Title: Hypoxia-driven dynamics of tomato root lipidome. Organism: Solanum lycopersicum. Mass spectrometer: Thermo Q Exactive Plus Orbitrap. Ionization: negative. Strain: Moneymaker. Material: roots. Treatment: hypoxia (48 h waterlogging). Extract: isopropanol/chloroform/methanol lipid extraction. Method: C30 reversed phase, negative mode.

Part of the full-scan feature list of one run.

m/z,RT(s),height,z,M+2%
113.987,1233,5.6e5,-,-
142.928,1233,4.1e5,-,-
160.917,1233,3.0e5,-,-
114.933,1233,2.9e5,-,-
117.918,1233,2.6e5,-,-
112.980,1233,1.9e5,-,-
248.960,1233,1.4e5,-,-
182.988,1233,1.2e5,-,-
210.916,1233,1.1e5,-,-
180.972,1233,6.8e4,-,-
101.923,1233,6.6e4,-,-
133.922,1234,3.4e5,1,-
158.910,1234,6.7e4,-,-
912.670,1235,2.3e5,1,17
176.912,1237,6.9e4,-,-
112.981,1237,1.6e5,-,-
138.018,1237,1.4e5,-,-
112.944,1237,1.3e5,-,-
113.023,1238,1.6e5,-,-
100.924,1239,1.8e5,-,-
884.638,1239,7.0e4,1,-
158.990,1240,1.0e5,-,-
134.893,1241,2.9e5,-,-
134.893,1242,3.8e5,-,-
142.928,1242,2.5e5,-,-
117.935,1243,5.5e5,-,-
145.049,1243,2.1e5,-,-
100.924,1243,1.8e5,-,-
136.890,1243,1.3e5,-,-
826.551,1243,1.1e5,1,25
743.616,1243,1.0e5,1,13
716.597,1243,7.3e4,1,46
680.618,1244,2.9e5,1,-
239.059,1245,7.5e4,-,-
113.987,1247,5.0e5,-,-
113.023,1247,1.9e5,-,-
112.981,1247,1.3e5,-,-
117.935,1248,4.5e5,-,-
158.990,1248,9.4e4,-,-
902.676,1248,9.3e4,1,-
900.670,1249,4.6e5,-,-
112.980,1250,1.3e5,-,-
117.935,1251,3.4e5,-,-
901.673,1251,2.5e5,-,-
113.023,1251,1.7e5,-,-
112.980,1251,1.4e5,-,-
113.022,1251,1.0e5,-,-
881.651,1253,5.6e5,1,-
884.685,1253,1.5e5,1,-
146.922,1253,1.2e5,-,-
883.658,1255,1.1e5,-,-
117.935,1258,2.6e5,-,-
228.905,1258,1.1e5,-,-
843.635,1258,1.7e5,1,13
146.922,1258,1.3e5,-,-
112.980,1258,1.2e5,-,-
113.023,1259,1.7e5,-,-
112.945,1261,1.4e5,-,-
855.635,1261,3.0e5,1,19
158.990,1261,8.0e4,-,-
113.023,1262,1.7e5,-,-
812.617,1262,3.4e5,1,14
145.049,1262,2.1e5,-,-
113.987,1263,4.4e5,-,-
698.630,1263,1.1e5,1,15
158.990,1264,8.6e4,-,-
158.967,1267,7.5e4,-,-
117.935,1267,6.1e5,-,-
136.890,1267,9.3e4,-,-
134.893,1268,2.8e5,-,-
200.858,1268,1.2e5,-,-
336.855,1268,8.0e4,-,-
112.989,1268,6.6e4,-,-
113.987,1269,5.6e5,-,-
113.023,1269,2.1e5,-,-
197.962,1269,6.6e4,-,-
222.878,1270,2.4e5,-,-
118.923,1270,2.0e5,-,-
219.878,1270,1.6e5,-,-
710.630,1270,1.5e5,1,14
103.039,1270,1.4e5,-,-
218.877,1270,9.4e4,-,-
294.950,1270,8.0e4,-,-
216.879,1271,1.5e5,-,-
778.618,1271,1.1e5,1,-
224.880,1271,1.0e5,-,-
162.892,1271,8.4e4,-,-
190.887,1271,8.1e4,-,-
145.926,1271,7.7e4,-,-
100.924,1271,1.7e5,-,-
550.403,1271,9.7e4,1,-
685.503,1271,9.0e4,1,-
547.361,1271,7.2e4,1,-
221.878,1272,1.0e5,-,-
156.980,1272,3.8e5,-,-
112.980,1272,1.6e5,-,-
112.946,1273,1.8e5,-,-
220.877,1273,1.7e5,-,-
117.927,1275,5.1e5,-,-
113.925,1275,3.5e5,-,-
258.901,1275,3.4e5,-,-
114.933,1275,2.4e5,-,-
213.910,1275,1.6e5,1,-
130.928,1275,1.5e5,-,-
210.916,1275,8.6e4,-,-
259.900,1275,7.4e4,-,-
158.968,1275,7.3e4,-,-
117.918,1276,1.9e5,-,-
101.932,1276,1.9e5,-,-
113.023,1277,2.2e5,-,-
271.016,1277,9.3e4,-,-
888.670,1277,2.5e5,1,-
248.960,1277,1.5e5,-,-
112.981,1278,1.6e5,-,-
112.944,1278,1.4e5,-,-
116.919,1279,5.7e5,-,-
112.946,1279,1.3e5,-,-
146.922,1281,1.1e5,-,-
843.635,1283,4.0e5,1,19
112.980,1283,1.2e5,-,-
113.987,1283,4.5e5,-,-
976.737,1283,1.9e5,1,21
740.641,1285,2.9e5,1,14
698.631,1288,9.4e4,1,-
808.629,1289,2.2e5,1,14
113.023,1289,2.1e5,-,-
854.618,1289,2.0e5,1,26
112.980,1290,1.4e5,-,-
336.856,1290,1.0e5,-,-
145.049,1291,2.1e5,-,-
200.858,1291,1.8e5,-,-
221.878,1291,1.3e5,-,-
259.901,1291,1.2e5,-,-
218.877,1291,1.1e5,-,-
334.855,1291,7.2e4,-,-
333.856,1291,6.9e4,-,-
134.893,1292,6.2e5,-,-
258.901,1292,5.4e5,-,-
160.917,1292,2.2e5,-,-
916.710,1292,1.8e5,1,20
224.880,1292,1.3e5,-,-
114.988,1292,1.1e5,-,-
212.849,1292,7.2e4,-,-
136.890,1292,1.9e5,-,-
188.887,1292,6.8e4,-,-
216.879,1293,1.9e5,-,-
810.556,1294,1.2e5,1,-
135.893,1294,7.3e4,-,-
113.987,1295,5.1e5,-,-
118.923,1295,2.1e5,-,-
146.920,1295,1.0e5,-,-
131.914,1295,1.4e5,-,-
145.926,1296,6.7e4,-,-
664.622,1296,1.0e5,1,18
113.987,1296,4.9e5,-,-
131.034,1296,1.2e5,-,-
112.980,1297,1.5e5,-,-
130.928,1297,1.3e5,-,-
117.927,1298,4.8e5,1,4
114.933,1298,2.0e5,-,-
727.621,1298,1.4e5,-,-
118.925,1298,1.4e5,-,-
112.980,1299,1.4e5,-,-
881.651,1302,4.4e5,1,19
728.642,1302,1.7e5,1,14
869.651,1302,1.6e5,1,21
843.634,1302,1.1e5,-,-
677.551,1302,1.1e5,-,-
898.654,1302,8.7e4,1,25
796.628,1302,8.5e4,1,-
113.023,1303,1.8e5,-,-
842.618,1303,1.2e5,-,-
112.944,1304,1.3e5,-,-
112.980,1307,1.5e5,-,-
213.910,1307,1.4e5,-,-
112.989,1308,7.0e4,-,-
854.618,1310,1.6e5,1,21
146.922,1312,1.5e5,-,-
113.987,1312,5.9e5,-,-
800.618,1312,5.3e5,1,-
117.935,1312,2.9e5,-,-
808.628,1312,2.7e5,1,14
740.641,1312,2.5e5,1,-
112.946,1312,1.7e5,-,-
586.528,1312,1.5e5,-,-
112.980,1312,1.3e5,-,-
884.638,1314,8.1e4,-,-
113.023,1315,2.0e5,-,-
239.059,1315,8.6e4,-,-
116.919,1318,4.0e5,-,-
113.023,1318,1.8e5,-,-
248.960,1319,2.3e5,-,-
116.920,1320,5.0e5,-,-
231.931,1320,2.0e5,-,-
112.944,1320,1.1e5,-,-
222.878,1321,4.5e5,-,-
220.877,1321,3.1e5,-,-
219.878,1321,3.0e5,-,-
216.879,1321,2.9e5,-,-
224.880,1321,2.0e5,-,-
